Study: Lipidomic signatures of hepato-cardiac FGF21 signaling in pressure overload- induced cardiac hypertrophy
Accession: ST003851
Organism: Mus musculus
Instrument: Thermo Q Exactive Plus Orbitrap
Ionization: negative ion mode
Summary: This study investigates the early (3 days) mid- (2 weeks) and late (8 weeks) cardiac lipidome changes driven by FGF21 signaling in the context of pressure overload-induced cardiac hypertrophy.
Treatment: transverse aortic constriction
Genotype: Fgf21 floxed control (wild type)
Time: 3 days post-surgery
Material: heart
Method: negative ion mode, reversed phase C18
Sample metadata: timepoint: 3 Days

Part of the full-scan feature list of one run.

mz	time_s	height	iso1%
788.5250	309	7.8e4	-
395.0153	309	7.0e4	-
331.0029	309	6.9e4	-
615.0462	309	6.1e4	-
999.4792	310	6.2e4	-
305.0033	310	6.1e4	-
997.4760	310	2.1e5	-
916.5335	310	7.4e4	-
996.4769	312	1.2e5	-
962.5234	312	1.0e5	56
301.0119	312	7.4e4	-
998.4772	313	1.1e5	-
245.0041	313	7.5e4	-
359.0143	313	6.5e4	-
202.9388	313	7.5e4	-
960.4435	313	6.3e4	-
908.5827	314	1.5e5	74
748.5140	315	1.2e5	42
212.9973	316	9.7e4	-
549.0377	317	6.5e4	-
298.8657	317	6.4e4	-
605.0438	317	6.4e4	-
415.0017	317	6.3e4	-
307.0024	317	8.7e4	-
353.0047	317	8.5e4	-
224.9950	317	7.3e4	-
222.9994	318	1.2e5	-
305.0231	318	1.2e5	-
245.0039	318	1.1e5	-
423.0082	318	9.6e4	-
295.0013	318	9.0e4	-
248.9991	318	7.5e4	-
449.0237	318	6.5e4	-
489.0380	318	6.2e4	-
573.0373	318	6.0e4	-
162.8922	319	2.1e5	-
173.9250	319	1.9e5	-
291.0074	319	1.7e5	-
241.0102	319	1.7e5	-
340.8599	319	1.6e5	-
387.0267	319	1.4e5	-
397.0310	319	9.1e4	-
391.0023	319	8.8e4	-
217.0087	319	6.7e4	-
192.9884	320	1.2e5	-
501.0363	320	9.6e4	-
268.9857	320	8.0e4	-
227.0130	320	7.2e4	-
607.0594	320	7.1e4	-
517.0311	320	6.6e4	-
523.0402	320	6.6e4	-
207.1382	320	6.4e4	-
351.0090	321	1.5e5	-
943.5524	321	1.1e5	-
828.5191	321	1.1e5	83
865.5363	321	1.0e5	-
240.9903	321	7.3e4	-
609.0190	321	7.0e4	-
475.0218	321	6.2e4	-
571.0407	321	6.1e4	-
679.0588	321	6.0e4	-
356.9996	321	9.7e4	-
369.0360	321	9.4e4	-
365.0247	321	8.6e4	-
619.0216	321	7.9e4	-
401.0425	321	7.2e4	-
661.0316	321	7.2e4	-
455.0142	322	9.8e4	-
509.0243	322	7.5e4	-
381.0196	322	7.1e4	-
481.0301	322	7.0e4	-
385.0115	322	7.0e4	-
673.0317	322	6.3e4	-
433.0120	322	1.1e5	-
891.5503	322	1.1e5	-
519.0266	322	9.8e4	-
158.8918	322	9.3e4	-
790.5037	322	8.8e4	-
435.0275	322	7.6e4	-
597.0556	322	7.4e4	-
315.0278	322	6.4e4	-
493.0303	322	6.4e4	-
259.0201	322	5.9e4	-
942.5489	323	2.2e5	-
483.0455	323	9.4e4	-
583.0398	323	8.9e4	-
298.9963	323	8.8e4	-
453.0183	323	8.1e4	-
593.0436	323	7.9e4	-
380.9996	323	7.7e4	-
336.9934	323	7.6e4	-
252.9905	323	7.5e4	-
585.0191	323	7.0e4	-
525.0558	323	6.6e4	-
173.0807	323	6.3e4	-
647.0161	323	6.0e4	-
675.0471	323	5.9e4	-
204.9395	324	1.2e5	-
561.0370	324	9.3e4	-
277.0107	324	8.5e4	-
547.0583	324	8.0e4	-
195.0064	324	8.0e4	-
537.0180	324	7.9e4	-
495.0090	324	7.1e4	-
203.9401	324	7.0e4	-
367.0041	324	6.8e4	-
199.0015	324	6.6e4	-
417.0373	324	6.6e4	-
411.0267	324	6.3e4	-
659.0358	324	6.1e4	-
431.0329	324	6.0e4	-
260.9992	324	6.0e4	-
711.0651	324	6.0e4	-
864.5326	324	1.8e5	-
171.0063	324	7.3e4	-
545.0427	324	7.2e4	-
185.0021	324	7.1e4	-
909.4217	325	1.6e5	54
246.9998	325	1.3e5	-
187.9772	325	1.2e5	-
212.9970	325	1.1e5	-
515.0150	325	8.8e4	-
363.0094	325	8.6e4	-
303.0075	325	7.7e4	-
332.9984	325	7.7e4	-
541.0310	325	7.6e4	-
242.9883	325	7.0e4	-
461.0435	325	7.0e4	-
190.8873	325	6.9e4	-
224.9979	325	6.9e4	-
535.0221	325	6.8e4	-
607.0221	325	6.6e4	-
527.0152	325	6.4e4	-
697.0499	325	6.4e4	-
379.0023	325	6.3e4	-
425.0253	325	6.2e4	-
469.0294	325	1.1e5	-
487.0205	325	9.8e4	-
413.0259	325	9.5e4	-
551.0334	325	8.6e4	-
647.0528	325	7.2e4	-
641.0448	325	7.1e4	-
625.0499	325	6.8e4	-
577.0320	325	6.7e4	-
467.0339	325	6.7e4	-
260.9990	325	6.4e4	-
507.0648	325	6.1e4	-
337.0107	325	6.0e4	-
465.0179	326	1.2e5	-
229.0089	326	1.1e5	-
345.0184	326	7.2e4	-
397.0112	326	6.9e4	-
908.4234	326	6.8e4	-
501.0190	326	6.5e4	-
629.0251	326	6.3e4	-
164.8943	326	6.2e4	-
211.0011	326	6.0e4	-
565.0488	327	9.7e4	-
529.0307	327	9.1e4	-
245.0041	327	8.5e4	-
223.0193	327	8.2e4	-
595.0228	327	6.0e4	-
285.0168	327	5.9e4	-
353.0246	327	1.1e5	-
377.0250	327	9.4e4	-
279.0065	327	8.5e4	-
164.9957	327	8.3e4	-
190.9927	327	7.5e4	-
533.0059	327	6.4e4	-
603.0475	327	6.0e4	-
312.9922	327	6.0e4	-
850.5523	328	1.9e5	-
343.8533	328	1.3e5	-
197.0022	328	1.1e5	-
230.9881	328	9.0e4	-
287.0126	328	7.3e4	-
459.0278	328	6.7e4	-
597.0188	328	6.1e4	-
909.5511	328	1.1e5	68
806.5355	328	9.8e4	70
643.0409	328	7.3e4	-
313.0122	328	7.0e4	-
477.0183	328	6.9e4	-
320.9982	328	6.8e4	-
399.0266	328	6.8e4	-
491.0341	329	6.6e4	-
433.0484	329	6.6e4	-
575.0528	329	6.3e4	-
267.0064	330	8.8e4	-
719.4877	331	1.4e5	41
383.0153	331	1.2e5	-
212.9972	331	1.0e5	-
417.0173	331	9.8e4	-
331.8293	331	6.7e4	-
351.0456	331	6.0e4	-
253.0104	332	6.6e4	-
836.5249	332	2.1e5	46
214.9930	332	9.8e4	-
788.5250	333	7.4e4	-
392.8387	333	6.5e4	-
